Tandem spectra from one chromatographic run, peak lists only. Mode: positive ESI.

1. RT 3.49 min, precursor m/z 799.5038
240.8790|4 / 298.2054|5 / 316.8797|7 / 399.2029|5
429.2452|6 / 531.2008|6 / 638.1765|5 / 667.7892|5
730.7477|5 / 742.1511|5 / 744.8986|5 / 753.3995|5
797.4846|10 / 799.5033|100

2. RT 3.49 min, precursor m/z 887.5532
99.0805|5 / 223.1200|5 / 322.8712|5 / 429.0736|5
511.2405|5 / 601.7706|6 / 655.3694|6 / 742.9747|6
768.1312|5 / 786.6044|5 / 795.2527|6 / 797.4457|7
844.1973|7 / 887.5563|100

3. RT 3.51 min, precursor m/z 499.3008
161.0807|11 / 164.9180|10 / 167.1160|10 / 180.9399|11
191.1328|12 / 233.0684|11 / 283.2446|10 / 339.2730|10
354.9343|10 / 464.2825|100 / 465.2784|36 / 466.2811|14
496.2856|10 / 499.2980|70

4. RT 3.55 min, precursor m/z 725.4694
174.0513|8 / 202.1693|10 / 257.1938|8 / 339.1630|10
353.9530|7 / 370.8668|7 / 388.0465|8 / 406.9767|11
462.7841|8 / 483.1734|8 / 537.9811|8 / 630.2126|11
723.4346|10 / 725.4650|100

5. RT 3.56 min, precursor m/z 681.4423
198.1170|5 / 299.1557|5 / 310.9562|5 / 311.3102|4
429.1630|10 / 430.1733|10 / 562.0272|5 / 577.1044|6
582.9026|5 / 614.9583|5 / 649.2483|9 / 674.7805|5
679.1621|5 / 681.4412|100

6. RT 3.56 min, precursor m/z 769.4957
283.1308|3 / 330.9386|3 / 500.1578|3 / 533.9762|3
537.3251|3 / 549.4006|3 / 633.1087|3 / 634.9845|3
660.7497|3 / 708.9420|3 / 712.2759|3 / 745.3206|4
767.6212|3 / 769.4929|100

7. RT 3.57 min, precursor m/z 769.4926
86.0943|2 / 110.9253|2 / 153.0589|2 / 303.1514|2
348.0255|1 / 552.1760|2 / 553.7250|2 / 581.2522|2
648.0275|2 / 655.1779|2 / 671.2888|2 / 671.8332|2
750.2335|2 / 769.4926|100

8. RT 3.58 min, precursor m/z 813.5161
138.9054|3 / 202.1208|3 / 235.0313|3 / 268.8769|3
312.8578|4 / 341.0208|3 / 382.9103|3 / 525.5649|2
608.9824|3 / 714.7127|3 / 737.8656|3 / 758.8794|3
773.2322|3 / 813.5188|100

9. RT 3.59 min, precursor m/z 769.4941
158.9634|2 / 258.1753|2 / 306.9656|2 / 313.1641|1
315.1573|3 / 418.3615|3 / 424.9503|2 / 507.9032|2
519.2719|2 / 598.2909|2 / 661.0549|2 / 665.9594|2
698.1837|2 / 769.4902|100

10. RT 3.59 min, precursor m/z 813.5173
117.0889|2 / 412.7311|2 / 612.7488|2 / 613.3277|2
646.1860|2 / 669.3835|2 / 674.1129|2 / 687.2029|3
735.0556|3 / 758.9274|3 / 769.0084|2 / 773.4706|2
809.5767|3 / 813.5168|100

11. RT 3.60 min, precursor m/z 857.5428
179.1137|2 / 259.1238|3 / 425.2783|3 / 438.9906|2
574.3939|4 / 581.5024|3 / 599.9615|2 / 642.3289|2
643.9844|2 / 704.8983|3 / 705.9034|3 / 756.8958|3
765.6795|2 / 857.5461|100

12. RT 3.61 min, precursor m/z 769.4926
435.0967|4 / 439.7973|3 / 576.7380|3 / 607.1913|3
643.9991|4 / 647.2176|4 / 674.8232|6 / 677.1740|4
679.1619|4 / 688.3356|5 / 712.2120|4 / 752.2188|4
760.5520|4 / 769.4932|100

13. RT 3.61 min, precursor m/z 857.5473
215.1367|4 / 299.1390|3 / 593.3457|3 / 602.2774|4
609.3600|4 / 676.1870|5 / 742.8490|4 / 752.2820|4
761.0128|4 / 780.1153|4 / 799.3330|4 / 845.3049|5
855.3931|4 / 857.5446|100

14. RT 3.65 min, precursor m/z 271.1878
111.0568|4 / 157.0643|3 / 166.9714|6 / 204.9871|6
212.0168|5 / 237.1973|5 / 255.1552|3 / 271.1855|100

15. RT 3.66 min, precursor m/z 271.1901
83.0182|6 / 141.0757|7 / 155.1036|5 / 167.1439|5
184.9516|7 / 186.0568|6 / 188.9592|12 / 209.1894|4
211.0718|9 / 225.1066|6 / 240.2313|8 / 255.1558|5
271.1883|100

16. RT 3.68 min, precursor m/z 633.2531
205.0947|5 / 241.0995|5 / 271.1181|5 / 279.1610|7
283.1078|9 / 299.1383|40 / 300.1454|15 / 308.8944|5
315.1342|6 / 327.1309|10 / 414.1597|7 / 506.9391|7
512.8013|5 / 633.2606|100

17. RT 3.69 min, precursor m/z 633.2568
206.1064|4 / 229.0951|8 / 253.0972|5 / 257.1143|4
274.1152|6 / 299.1379|47 / 300.1406|14 / 327.1313|12
348.1221|5 / 411.1533|5 / 427.1471|7 / 428.1660|5
429.1673|9 / 633.2573|100

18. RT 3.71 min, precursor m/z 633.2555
147.1005|5 / 291.0921|5 / 299.1397|42 / 300.1399|9
317.1178|8 / 327.1080|5 / 351.1388|6 / 427.1531|13
428.1552|7 / 429.1749|11 / 515.2278|7 / 555.1056|6
606.9626|6 / 633.2576|100

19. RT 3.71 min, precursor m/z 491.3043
85.0636|5 / 89.0589|7 / 103.0728|18 / 133.0860|9
147.1020|16 / 168.1153|6 / 207.1301|6 / 239.1598|6
308.2123|5 / 377.2585|5 / 464.2590|5 / 488.2855|16
489.2497|10 / 491.3002|100

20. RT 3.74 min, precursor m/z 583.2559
148.1047|4 / 184.0724|3 / 297.1236|29 / 298.1284|8
299.1341|8 / 414.2961|6 / 453.2114|4 / 481.2367|3
525.2460|3 / 538.2514|5 / 579.8542|13 / 580.3707|9
580.8554|5 / 583.2603|100

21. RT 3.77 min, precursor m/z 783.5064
194.0572|12 / 299.1432|17 / 315.1325|11 / 452.9779|10
488.2697|13 / 705.3458|9 / 749.3644|9 / 760.7131|10
762.2945|9 / 763.2822|11 / 779.4744|10 / 781.1191|10
781.4891|11 / 783.5096|100

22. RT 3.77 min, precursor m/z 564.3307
184.0731|42 / 321.2575|56 / 380.8354|44 / 435.1905|47
436.9792|44 / 442.8065|48 / 446.7892|44 / 446.9326|51
448.9565|52 / 494.2736|47 / 534.3219|44 / 545.3326|56
562.4000|58 / 564.3289|100

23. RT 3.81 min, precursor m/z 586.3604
89.0560|12 / 101.0577|13 / 103.0695|10 / 133.0848|12
147.1020|10 / 250.2294|8 / 261.1614|9 / 297.1245|10
299.1812|9 / 462.9538|8 / 487.1599|9 / 583.2640|19
584.2706|20 / 586.3649|100

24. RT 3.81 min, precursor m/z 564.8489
147.1019|20 / 187.1142|10 / 205.1273|10 / 234.1344|8
242.8661|8 / 369.2582|10 / 392.2341|11 / 396.0436|8
398.1564|9 / 561.8348|12 / 562.3067|10 / 563.2539|8
563.3304|10 / 564.8489|100

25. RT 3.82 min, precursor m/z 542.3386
89.0603|17 / 103.0734|9 / 133.0840|11 / 147.1026|10
168.0524|5 / 191.1269|12 / 289.1814|5 / 345.0709|6
349.2450|5 / 367.2837|11 / 418.2636|5 / 531.3470|5
539.3201|5 / 542.3317|100

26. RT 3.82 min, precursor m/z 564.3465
89.0596|10 / 133.0883|9 / 134.0903|4 / 145.1021|4
147.0985|4 / 223.1590|4 / 252.9011|3 / 253.1230|3
264.1754|4 / 313.8907|4 / 394.7346|5 / 498.8184|4
562.3617|5 / 564.3487|100

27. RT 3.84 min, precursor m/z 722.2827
207.0590|9 / 239.1143|7 / 287.1436|13 / 288.1384|8
299.1396|100 / 300.1446|36 / 316.1840|8 / 406.1414|15
418.1479|78 / 419.1429|22 / 436.1492|17 / 704.2721|36
705.2847|16 / 706.2682|13

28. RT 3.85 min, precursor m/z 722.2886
273.1249|7 / 287.1387|13 / 299.1398|100 / 300.1416|27
331.1338|7 / 374.1542|5 / 406.1445|19 / 418.1436|51
419.1531|12 / 420.1351|8 / 436.1622|11 / 704.2639|25
705.2791|16 / 706.2638|9

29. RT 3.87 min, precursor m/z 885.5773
84.0434|7 / 102.0567|6 / 301.1003|8 / 343.1230|6
407.0675|7 / 483.0241|6 / 493.1801|7 / 563.9038|8
626.1846|6 / 628.8983|6 / 695.4587|6 / 840.3929|5
881.4512|7 / 885.5721|100

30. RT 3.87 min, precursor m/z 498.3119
87.0612|5 / 89.0616|5 / 115.0524|4 / 133.0842|9
147.1019|8 / 177.1154|9 / 334.9346|4 / 335.0675|4
366.7177|4 / 389.2590|4 / 457.4943|5 / 461.7699|5
496.4098|5 / 498.3082|100

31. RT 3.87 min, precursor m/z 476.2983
89.0596|10 / 97.1033|10 / 116.0808|14 / 134.0611|10
161.1114|10 / 171.1018|10 / 177.1218|8 / 243.9384|11
290.1312|10 / 349.1357|11 / 416.9613|9 / 439.3217|10
473.2937|13 / 476.2923|100

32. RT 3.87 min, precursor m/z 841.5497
198.0785|4 / 333.0528|4 / 383.1190|4 / 483.0181|4
590.0072|4 / 600.3095|4 / 674.9794|5 / 684.1278|4
686.8656|4 / 722.3538|4 / 731.9147|4 / 749.7013|5
794.4014|5 / 841.5485|100

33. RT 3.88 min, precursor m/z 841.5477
117.0905|5 / 225.1037|4 / 274.0998|6 / 663.6566|4
728.0385|5 / 741.9730|4 / 746.9088|5 / 778.8438|5
785.7557|4 / 807.4761|5 / 821.9783|5 / 838.3081|4
839.5157|7 / 841.5444|100

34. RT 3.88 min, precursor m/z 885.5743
129.0995|5 / 143.0504|6 / 263.1328|4 / 402.0916|5
564.7839|5 / 611.2932|5 / 640.6755|5 / 676.1819|5
768.8801|5 / 795.4066|5 / 797.0555|5 / 813.3870|5
852.7571|7 / 885.5761|100

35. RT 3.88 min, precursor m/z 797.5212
187.0358|5 / 463.0667|6 / 486.0223|5 / 492.7665|4
551.7402|4 / 643.9914|6 / 644.0998|4 / 681.8926|4
692.9127|7 / 710.1071|4 / 744.7913|5 / 759.2342|5
794.4983|5 / 797.5241|100

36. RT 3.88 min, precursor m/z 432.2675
89.0602|8 / 103.0793|9 / 109.0713|13 / 147.0976|9
148.1070|11 / 160.9009|11 / 227.1570|13 / 227.2000|9
250.1797|10 / 255.1525|13 / 335.0836|10 / 336.6817|13
379.1476|11 / 432.2673|100

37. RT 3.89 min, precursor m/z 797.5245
174.0286|5 / 197.0741|5 / 336.9249|5 / 412.9155|6
422.7601|6 / 562.8063|6 / 621.3461|6 / 634.9155|5
692.7435|5 / 731.9150|5 / 740.9734|6 / 752.9942|6
779.9736|6 / 797.5239|100

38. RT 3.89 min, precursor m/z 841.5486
274.0921|9 / 279.0702|11 / 287.8552|9 / 368.9258|9
393.0385|8 / 454.8354|8 / 499.8021|7 / 550.1594|9
567.7355|9 / 613.8098|10 / 636.0321|9 / 689.1408|10
780.0147|8 / 841.5475|100

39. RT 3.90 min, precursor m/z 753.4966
129.0519|10 / 176.9419|8 / 336.8160|9 / 459.0475|9
489.0496|9 / 560.0503|7 / 565.2102|9 / 597.0159|9
624.7985|9 / 686.0004|9 / 689.0543|8 / 696.0542|8
711.2109|8 / 753.4954|100

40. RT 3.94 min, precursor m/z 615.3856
103.0745|7 / 140.0891|6 / 191.1344|5 / 263.1938|5
299.1468|5 / 311.2527|4 / 314.8878|4 / 337.2296|6
501.5344|5 / 507.2845|6 / 526.9559|5 / 572.2734|6
577.3540|4 / 615.3851|100

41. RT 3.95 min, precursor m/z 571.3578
85.0649|2 / 89.0559|3 / 103.0756|4 / 145.1223|5
147.0986|4 / 161.1189|5 / 176.1228|2 / 180.1064|2
191.1281|3 / 257.1400|3 / 311.7041|2 / 316.1950|2
521.4587|3 / 571.3551|100

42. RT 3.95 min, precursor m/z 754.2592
80.9481|18 / 286.1334|21 / 299.1425|100 / 303.1271|13
328.9035|15 / 382.2966|12 / 422.9483|14 / 434.5101|14
438.1125|34 / 450.1221|40 / 468.1414|19 / 584.2589|79
585.2718|60 / 736.2452|25

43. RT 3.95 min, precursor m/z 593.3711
89.0582|10 / 101.0580|3 / 131.0672|3 / 138.1015|4
145.0934|4 / 186.1234|6 / 205.1433|5 / 208.1225|3
297.1225|4 / 334.9922|4 / 402.1516|4 / 474.1638|4
586.2606|5 / 593.3682|100

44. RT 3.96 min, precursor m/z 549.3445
147.0956|7 / 148.0748|3 / 163.0581|4 / 197.1280|4
213.1507|5 / 253.1194|3 / 323.1395|4 / 374.2126|4
435.0222|4 / 457.2191|4 / 509.0017|3 / 547.2330|3
547.6050|4 / 549.3434|100

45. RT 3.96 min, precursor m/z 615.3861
89.0567|22 / 145.0909|9 / 177.9583|10 / 202.1468|7
206.0139|8 / 303.1624|8 / 377.1472|7 / 529.2017|9
557.1276|7 / 590.1561|8 / 605.4119|8 / 612.8663|9
613.3561|8 / 615.3837|100

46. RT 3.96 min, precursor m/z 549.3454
89.0583|8 / 117.0906|5 / 133.0844|5 / 177.1097|8
191.1252|6 / 205.1421|5 / 263.1790|5 / 341.1203|4
504.9710|4 / 529.2152|4 / 530.1831|5 / 546.3262|4
547.2025|5 / 549.3420|100

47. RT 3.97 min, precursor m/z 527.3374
89.0593|7 / 90.0590|4 / 101.0570|5 / 103.0780|11
104.0838|4 / 192.1270|4 / 212.1475|4 / 252.1688|3
382.1653|4 / 443.3679|4 / 466.7741|5 / 476.9690|5
488.2458|3 / 527.3303|100

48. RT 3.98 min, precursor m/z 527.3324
89.0575|7 / 101.0586|3 / 103.0742|10 / 161.1191|3
183.1299|4 / 320.3737|3 / 374.1265|4 / 417.7516|3
463.2855|3 / 482.2845|3 / 504.9967|4 / 523.2527|3
525.3087|4 / 527.3283|100

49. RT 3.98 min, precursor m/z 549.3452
89.0586|8 / 117.0894|7 / 143.1082|5 / 147.0922|6
249.1660|7 / 253.1518|6 / 295.1084|6 / 355.2870|6
459.0589|6 / 465.5559|5 / 515.1260|5 / 530.2051|10
546.8398|7 / 549.3421|100

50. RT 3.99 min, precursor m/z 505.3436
89.0586|100 / 133.0833|78 / 191.1302|49 / 288.9245|44
299.9140|50 / 303.0830|50 / 310.8497|65 / 345.9731|47
392.1781|51 / 399.9270|50 / 417.1355|67 / 418.8236|42
502.8138|69 / 503.2968|86

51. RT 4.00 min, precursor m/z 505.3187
103.0708|7 / 149.1183|9 / 158.0908|7 / 159.1044|6
161.1142|6 / 216.1344|7 / 227.1285|8 / 239.1416|7
249.1719|8 / 286.1257|6 / 473.0341|6 / 502.3104|12
502.8166|8 / 505.3169|100

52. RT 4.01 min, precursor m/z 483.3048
117.0989|5 / 147.1016|14 / 195.0851|5 / 205.1389|5
210.1193|5 / 210.9647|6 / 238.1513|6 / 299.1395|11
300.1429|5 / 310.1974|5 / 323.1192|6 / 440.3301|8
441.3312|7 / 483.3030|100

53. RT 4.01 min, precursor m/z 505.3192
101.0574|8 / 103.0712|8 / 109.0732|8 / 131.0707|7
131.0839|7 / 151.9210|7 / 161.1169|9 / 191.1270|8
235.1573|12 / 239.1349|13 / 285.0705|7 / 285.1660|8
491.2953|7 / 505.3154|100

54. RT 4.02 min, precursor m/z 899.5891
292.0312|8 / 330.8475|8 / 331.1882|9 / 407.1274|8
543.2269|6 / 693.0603|7 / 714.8121|6 / 722.8491|7
723.1322|8 / 747.0220|6 / 778.9484|11 / 851.2594|6
897.5594|7 / 899.5916|100

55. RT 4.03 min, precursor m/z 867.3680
142.9265|5 / 147.0985|7 / 287.1874|5 / 359.2163|6
419.1481|6 / 437.1911|12 / 438.1973|9 / 453.1698|100
454.1757|41 / 455.1747|29 / 692.1075|5 / 718.2662|8
758.2211|6 / 804.0170|5

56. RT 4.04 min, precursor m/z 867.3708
80.9448|7 / 107.9674|7 / 244.1284|7 / 275.1282|6
437.2096|7 / 453.1657|100 / 454.1707|29 / 455.1670|24
455.2765|8 / 456.1580|8 / 456.1889|11 / 564.9226|8
699.0187|6 / 760.2008|8

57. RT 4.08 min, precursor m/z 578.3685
89.0584|7 / 103.0730|9 / 123.0841|6 / 165.1053|4
187.1126|6 / 314.9390|4 / 316.7957|5 / 431.2461|5
449.2641|9 / 491.2116|5 / 534.0813|5 / 554.2333|5
575.8461|6 / 578.3641|100

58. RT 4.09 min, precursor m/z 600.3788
99.9836|5 / 103.0767|10 / 133.0876|11 / 179.1161|6
221.1665|7 / 231.1386|5 / 333.8885|4 / 349.9534|5
353.2095|6 / 420.8581|5 / 597.8533|9 / 598.0865|7
598.3950|6 / 600.3781|100

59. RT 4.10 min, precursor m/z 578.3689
90.0624|5 / 102.0616|5 / 133.0930|3 / 147.0998|13
220.1452|4 / 239.1804|4 / 267.1829|6 / 278.1923|4
348.3048|4 / 385.3619|5 / 401.3460|3 / 437.2108|4
504.0660|4 / 578.3615|100

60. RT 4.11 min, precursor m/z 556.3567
103.0766|6 / 104.0782|3 / 149.1016|3 / 161.1309|5
189.0688|4 / 219.1720|4 / 281.1877|3 / 387.9214|3
416.7820|3 / 454.7093|5 / 489.4284|3 / 520.3146|3
554.3480|3 / 556.3494|100

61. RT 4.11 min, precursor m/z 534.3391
89.0591|12 / 123.0869|5 / 147.1022|7 / 161.1147|9
206.1152|4 / 219.1565|4 / 250.1847|5 / 389.2298|4
410.2939|4 / 415.1765|4 / 497.2257|4 / 526.9673|4
532.3492|5 / 534.3370|100

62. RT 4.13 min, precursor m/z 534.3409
89.0597|15 / 101.0968|7 / 154.1104|9 / 191.1301|8
223.1318|7 / 263.0857|8 / 357.2841|7 / 362.0049|10
401.2136|7 / 412.8658|10 / 436.9992|7 / 475.0604|7
495.2104|7 / 534.3396|100

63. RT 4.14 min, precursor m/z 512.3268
103.0761|4 / 149.0844|4 / 153.0528|5 / 195.1230|5
217.0238|4 / 244.1541|5 / 268.8946|4 / 335.3023|6
336.2957|7 / 414.1723|4 / 451.1037|5 / 472.1541|5
509.3191|7 / 512.3228|100

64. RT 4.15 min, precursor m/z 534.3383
109.0974|10 / 133.0820|9 / 262.1326|8 / 291.1815|8
299.3154|7 / 331.0817|7 / 387.2085|7 / 391.2289|8
425.1870|10 / 489.2117|9 / 498.7707|11 / 520.9699|8
532.3674|10 / 534.3344|100

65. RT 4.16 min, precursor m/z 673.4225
135.0870|9 / 147.1028|26 / 158.9066|14 / 174.0985|10
299.1349|12 / 304.1939|10 / 367.2205|10 / 374.9583|9
486.1071|9 / 495.2328|13 / 589.1076|9 / 670.8967|11
671.1115|10 / 673.4211|100

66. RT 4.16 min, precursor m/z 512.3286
103.0717|14 / 133.0846|15 / 149.0654|10 / 205.1516|11
291.1982|10 / 307.1906|12 / 314.9673|10 / 335.2969|22
383.1964|11 / 429.6652|11 / 434.8660|10 / 473.2470|10
509.3253|13 / 512.3289|100

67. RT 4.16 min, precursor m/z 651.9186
89.0599|15 / 109.0608|8 / 147.1049|8 / 209.1422|9
216.1455|11 / 278.1969|8 / 294.1913|9 / 309.0282|8
358.8662|9 / 375.7654|9 / 495.3522|8 / 612.5791|9
650.3917|9 / 651.9160|100

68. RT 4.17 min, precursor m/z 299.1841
81.0687|6 / 173.0697|6 / 198.7984|6 / 206.0840|5
249.0050|5 / 255.2392|6 / 281.2516|8 / 282.2795|7
284.1188|5 / 299.1840|100

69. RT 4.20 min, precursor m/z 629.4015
89.0603|12 / 206.1502|6 / 235.1700|5 / 249.1711|6
256.0588|5 / 347.7183|6 / 352.2396|5 / 399.2034|5
512.2427|5 / 583.6797|9 / 593.8560|5 / 627.4066|6
627.6620|7 / 629.4031|100

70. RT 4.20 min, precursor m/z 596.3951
103.0735|18 / 117.0878|11 / 155.0129|14 / 180.1062|7
187.1153|16 / 238.1429|13 / 245.1581|7 / 263.2354|11
325.1772|7 / 337.2780|100 / 338.2758|10 / 339.2835|8
593.3775|11 / 593.8677|10

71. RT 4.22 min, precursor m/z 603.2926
89.0470|31 / 133.0939|31 / 155.0105|37 / 166.1061|28
191.1307|28 / 288.7101|28 / 296.1877|43 / 361.2785|68
362.2582|27 / 546.2520|33 / 569.6500|39 / 600.3743|100
600.8728|46 / 601.3716|40

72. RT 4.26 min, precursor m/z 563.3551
87.0408|100 / 89.0577|98 / 119.0665|68 / 143.1048|63
147.1050|73 / 205.1399|82 / 227.1517|88 / 266.1624|70
389.2132|77 / 438.9163|63 / 479.1814|70 / 505.1919|73
517.8160|84 / 560.8657|70

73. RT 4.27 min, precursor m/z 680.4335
103.0707|11 / 131.1048|14 / 145.1058|11 / 237.1733|10
437.1956|8 / 445.8565|10 / 512.3491|8 / 545.1237|9
561.9323|9 / 579.9731|9 / 598.5259|11 / 677.4293|18
678.8736|10 / 680.4240|100

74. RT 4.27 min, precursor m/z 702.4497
103.0710|14 / 133.0878|8 / 227.1520|9 / 281.1563|10
307.2151|9 / 353.2589|12 / 466.0694|9 / 534.8464|10
564.2863|9 / 615.8244|10 / 644.0085|100 / 645.0137|13
681.0564|9 / 702.4464|70

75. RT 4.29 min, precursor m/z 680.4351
145.1050|6 / 147.0995|6 / 244.9040|6 / 249.1785|7
379.0019|5 / 385.1268|5 / 405.2528|5 / 413.0698|5
502.9179|5 / 565.2082|5 / 576.8058|8 / 597.0217|5
642.9517|8 / 680.4302|100

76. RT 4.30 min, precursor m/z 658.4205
99.0816|4 / 103.0744|16 / 115.0760|5 / 147.1033|4
180.1342|5 / 183.1013|5 / 263.8860|5 / 315.1828|6
342.4010|4 / 465.1892|4 / 477.0852|5 / 532.7827|4
635.8450|5 / 658.4229|100

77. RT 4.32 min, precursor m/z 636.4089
87.0797|10 / 143.1044|11 / 145.1026|12 / 147.1029|28
219.1593|14 / 227.1406|10 / 237.1360|14 / 260.1487|14
284.8593|10 / 419.2184|10 / 453.0463|10 / 498.2275|11
634.4376|10 / 636.4045|100

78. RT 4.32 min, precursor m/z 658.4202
101.0922|8 / 103.0729|8 / 133.0853|19 / 219.1274|7
223.1398|11 / 344.1436|7 / 347.7119|7 / 411.6646|8
422.9666|8 / 544.9888|9 / 576.6611|7 / 579.2400|8
579.5206|7 / 658.4243|100

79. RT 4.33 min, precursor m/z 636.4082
124.9787|4 / 142.9394|4 / 147.1029|5 / 178.1049|6
178.8787|4 / 180.0754|5 / 299.1870|4 / 302.9114|5
324.9028|4 / 392.6633|5 / 498.2531|4 / 572.2786|4
597.4565|5 / 636.4050|100

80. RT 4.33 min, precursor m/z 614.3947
147.1008|10 / 167.1203|10 / 191.1230|9 / 222.1484|9
227.1594|13 / 321.2272|11 / 322.8233|10 / 330.0840|9
351.2263|8 / 418.3453|9 / 480.8726|10 / 564.1410|10
611.0521|9 / 614.3914|100

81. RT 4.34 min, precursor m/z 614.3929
103.0795|10 / 133.0850|15 / 176.1234|7 / 177.1215|7
179.1203|10 / 199.0959|8 / 216.1344|9 / 263.1871|14
303.1909|13 / 374.2415|8 / 437.2114|9 / 498.2666|7
611.3792|9 / 614.3906|100

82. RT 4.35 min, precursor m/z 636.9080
81.0278|8 / 109.0759|9 / 117.0925|9 / 132.0968|9
186.9970|8 / 235.1468|8 / 364.2952|10 / 421.9765|10
463.3088|10 / 517.7305|11 / 615.8683|10 / 619.8966|11
634.4398|9 / 636.9071|100

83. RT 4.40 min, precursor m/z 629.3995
136.0441|11 / 146.0934|9 / 255.0897|9 / 333.2095|9
475.1593|9 / 478.7560|9 / 479.2898|10 / 485.2252|10
539.8826|10 / 549.8453|10 / 580.1661|9 / 593.3944|10
618.0326|12 / 629.4021|100

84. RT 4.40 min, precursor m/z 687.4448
103.0762|9 / 131.1080|10 / 147.1015|12 / 210.9666|8
314.9034|9 / 371.1631|10 / 412.2455|9 / 453.2580|9
580.6674|9 / 593.2094|9 / 608.0498|9 / 636.4910|10
654.3713|9 / 687.4387|100

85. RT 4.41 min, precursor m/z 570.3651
115.1101|12 / 133.0893|16 / 145.1224|17 / 147.1010|52
159.1362|13 / 161.1142|24 / 169.9669|12 / 179.1195|14
208.1329|16 / 269.2376|16 / 415.2653|12 / 508.0013|12
567.3422|18 / 570.3668|100

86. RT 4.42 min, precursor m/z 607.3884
89.0603|9 / 131.0706|6 / 219.1683|6 / 261.1486|7
345.1718|7 / 509.2523|5 / 528.3288|7 / 529.2394|6
534.3899|5 / 545.3337|5 / 592.3301|6 / 604.8795|6
605.4029|6 / 607.3824|100

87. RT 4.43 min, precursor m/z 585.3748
133.0867|22 / 156.0123|10 / 159.1418|10 / 175.1366|10
222.1272|12 / 266.1835|10 / 299.1405|29 / 394.2435|12
469.2078|11 / 516.8130|15 / 525.2762|14 / 582.8827|17
583.2570|28 / 585.3705|100

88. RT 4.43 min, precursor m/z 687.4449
103.0765|15 / 169.1125|8 / 226.9527|8 / 267.1668|10
288.9191|7 / 303.1924|9 / 329.1892|7 / 356.2079|9
366.8050|7 / 410.1892|9 / 610.2997|11 / 660.0156|7
684.9624|14 / 687.4361|100

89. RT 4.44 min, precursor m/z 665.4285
87.0792|7 / 169.1250|7 / 339.1921|8 / 340.2141|7
352.3302|7 / 357.2310|7 / 580.6930|7 / 606.1469|8
611.6437|7 / 622.0301|21 / 622.2339|10 / 623.4534|10
628.9955|7 / 665.4235|100

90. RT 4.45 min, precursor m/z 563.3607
81.0273|11 / 87.0399|11 / 101.0957|14 / 141.0921|12
146.0170|11 / 160.0941|14 / 202.1305|13 / 351.0927|11
515.2582|13 / 522.7830|12 / 526.3574|13 / 552.3675|12
561.8568|12 / 563.3561|100

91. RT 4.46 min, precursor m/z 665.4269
87.0755|10 / 89.0587|11 / 103.0719|10 / 119.0707|13
187.1118|11 / 247.1829|10 / 346.8404|10 / 441.3020|11
513.3098|10 / 546.0582|10 / 559.3120|13 / 640.3607|14
661.4278|11 / 665.4277|100

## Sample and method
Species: Homo sapiens
Instrument: maXis
Project: DrugMetabolism
